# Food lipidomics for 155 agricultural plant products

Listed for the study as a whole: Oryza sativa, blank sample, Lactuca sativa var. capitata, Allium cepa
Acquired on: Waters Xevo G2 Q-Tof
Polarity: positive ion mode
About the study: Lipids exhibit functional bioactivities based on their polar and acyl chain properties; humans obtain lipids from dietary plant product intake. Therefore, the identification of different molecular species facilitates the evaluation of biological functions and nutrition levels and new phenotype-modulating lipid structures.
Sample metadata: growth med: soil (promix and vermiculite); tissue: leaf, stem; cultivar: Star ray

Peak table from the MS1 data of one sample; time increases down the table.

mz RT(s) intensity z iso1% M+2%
813.626 355 3.2e2 - - -
391.284 357 1.4e3 1 26 -
821.660 357 8.0e2 - - -
785.543 357 6.4e2 - - -
810.688 357 5.6e2 - - -
697.477 357 5.3e2 - - -
601.425 357 4.8e2 - - -
630.593 359 8.0e2 - - -
378.830 359 6.5e2 - - -
691.530 359 4.4e2 - - -
610.474 359 3.1e2 - - -
363.269 360 1.3e3 - - -
765.620 360 1.0e3 - - -
190.960 360 7.1e2 - - -
599.502 360 6.3e2 - - -
611.482 360 5.3e2 - - -
898.733 360 3.8e2 - - -
409.381 363 6.5e2 - - -
207.162 363 4.2e2 - - -
1056.804 365 7.9e2 - - -
785.664 365 5.5e2 - - -
1029.787 365 4.3e2 - - -
1031.798 367 1.3e3 - - -
872.299 367 1.2e3 - - -
688.491 367 7.4e2 1 52 -
715.519 367 6.7e2 - - -
873.354 367 6.3e2 - - -
916.564 367 3.4e2 - - -
929.613 367 3.1e2 - - -
797.661 369 1.3e3 - - -
524.505 369 9.5e2 1 39 -
429.365 369 8.6e2 - - -
508.481 369 8.3e2 - - -
692.510 369 4.8e2 - - -
710.459 369 3.2e2 - - -
896.702 371 1.3e3 - - -
1197.882 371 1.2e3 - - -
149.932 371 1.0e3 - - -
147.931 371 9.2e2 - - -
759.569 373 1.1e3 - - -
782.539 373 8.6e2 - - -
839.668 373 4.9e2 1 40 49
787.613 373 3.4e2 - - -
756.564 375 1.1e3 - - -
691.509 375 6.4e2 - - -
885.542 375 5.0e2 - - -
844.563 375 3.0e2 - - -
854.658 377 1.2e3 - - -
873.462 377 7.2e2 - - -
599.492 377 3.9e2 - - -
177.165 377 3.2e2 - - -
425.799 379 9.1e2 - - -
653.575 379 4.2e2 - - -
712.491 380 1.5e3 - - -
429.374 380 7.2e2 - - -
554.541 380 6.2e2 - - -
907.515 380 5.5e2 - - -
688.483 380 5.4e2 - - -
697.468 380 4.5e2 - - -
746.609 380 4.0e2 - - -
781.573 380 3.1e2 - - -
846.718 381 1.4e3 - - -
786.610 381 8.3e2 - - -
808.551 381 7.9e2 - - -
908.510 381 5.4e2 - - -
672.630 381 5.3e2 - - -
909.526 381 4.6e2 - - -
1030.750 382 1.4e3 - - -
784.565 382 1.1e3 - - -
747.609 382 1.0e3 - - -
170.128 382 8.1e2 - - -
761.591 382 7.3e2 - - -
799.642 382 6.3e2 - - -
149.024 382 6.2e2 - - -
869.693 382 5.3e2 - - -
887.565 382 5.1e2 - - -
129.104 382 3.6e2 - - -
551.428 382 3.4e2 - - -
747.599 383 6.5e2 - - -
577.510 383 5.6e2 - - -
426.299 383 4.3e2 2 51 -
611.489 383 4.0e2 - - -
1033.803 383 3.1e2 - - -
756.539 384 9.7e2 - - -
594.542 384 8.3e2 - - -
1460.976 384 6.5e2 1 97 -
1066.839 384 6.4e2 - - -
716.512 384 5.1e2 - - -
895.511 384 5.0e2 - - -
725.675 384 4.5e2 - - -
461.377 386 9.7e2 - - -
425.810 386 5.5e2 - - -
783.553 386 4.8e2 - - -
1045.721 386 4.4e2 - - -
945.743 386 3.3e2 - - -
781.557 387 8.5e2 - - -
896.710 388 1.0e3 - - -
778.544 388 3.3e2 - - -
1053.851 389 6.2e2 - - -
713.493 389 5.4e2 - - -
765.615 389 5.3e2 - - -
908.525 389 5.2e2 - - -
907.534 389 5.1e2 - - -
553.521 389 3.3e2 - - -
822.683 389 3.0e2 - - -
414.303 389 3.0e2 - - -
859.730 391 1.0e3 - - -
772.277 391 9.4e2 - - -
886.718 391 6.4e2 - - -
1460.953 391 5.3e2 - - -
750.629 391 4.5e2 - - -
823.669 391 3.6e2 - - -
757.553 391 3.5e2 - - -
784.660 391 8.4e2 - - -
409.391 391 7.8e2 - - -
715.524 391 5.6e2 - - -
787.603 391 3.0e2 - - -
892.548 392 5.2e2 - - -
688.492 392 4.2e2 - - -
720.647 393 8.3e2 1 42 -
553.546 393 7.7e2 - - -
740.658 393 4.0e2 - - -
169.135 393 4.0e2 - - -
783.544 393 3.1e2 - - -
697.491 393 3.0e2 - - -
781.649 393 7.6e2 - - -
575.547 393 7.2e2 - - -
650.628 393 5.3e2 - - -
757.570 393 3.6e2 - - -
895.573 393 3.4e2 - - -
843.675 393 3.2e2 - - -
898.755 393 3.2e2 - - -
413.795 394 8.5e2 - - -
1462.987 394 8.0e2 - - -
896.689 394 5.9e2 - - -
781.614 394 5.3e2 - - -
338.341 394 3.7e2 - - -
779.519 394 3.7e2 - - -
694.628 395 1.5e3 - - -
874.577 395 7.4e2 - - -
561.518 395 7.0e2 - - -
784.574 395 6.6e2 - - -
149.026 395 6.2e2 - - -
555.456 395 4.1e2 - - -
899.746 395 3.4e2 - - -
783.658 395 9.9e2 - - -
565.571 395 8.9e2 - - -
892.534 395 5.1e2 - - -
783.577 395 3.8e2 - - -
883.554 395 3.6e2 - - -
199.170 395 3.3e2 - - -
169.133 396 6.7e2 - - -
908.535 396 5.2e2 - - -
167.035 396 4.5e2 - - -
190.956 396 3.5e2 - - -
780.653 396 3.2e2 - - -
1462.961 396 1.3e3 - - -
1464.959 396 6.8e2 - - -
594.580 396 6.4e2 - - -
760.588 396 5.6e2 - - -
695.461 396 5.6e2 - - -
1460.982 396 5.4e2 - - -
392.286 396 4.3e2 - - -
896.559 396 3.8e2 - - -
580.571 396 3.6e2 - - -
885.569 396 3.5e2 - - -
128.106 396 3.3e2 - - -
554.545 396 3.1e2 - - -
884.533 396 3.0e2 - - -
544.545 397 1.4e3 - - -
1076.835 397 1.3e3 1 79 -
536.425 397 1.2e3 1 23 -
1033.813 397 7.4e2 - - -
842.673 397 5.7e2 - - -
720.658 397 3.8e2 - - -
583.575 397 3.8e2 - - -
787.592 397 3.2e2 - - -
1038.823 397 8.2e2 1 49 -
281.243 397 7.6e2 - - -
607.586 397 7.3e2 - - -
895.540 397 6.4e2 - - -
868.686 397 5.8e2 - - -
149.933 397 5.7e2 - - -
1460.934 397 4.9e2 - - -
824.691 397 4.9e2 - - -
325.346 397 4.7e2 - - -
896.734 397 4.5e2 - - -
429.326 397 4.4e2 - - -
874.596 397 3.8e2 - - -
757.576 397 3.8e2 - - -
183.148 397 3.3e2 - - -
567.446 397 1.1e3 - - -
865.691 397 1.1e3 1 49 -
1024.810 397 7.5e2 - - -
664.662 397 6.1e2 - - -
1446.944 397 5.7e2 - - -
880.632 397 5.1e2 1 80 -
715.483 397 4.6e2 - - -
695.643 397 4.6e2 - - -
847.706 397 4.0e2 - - -
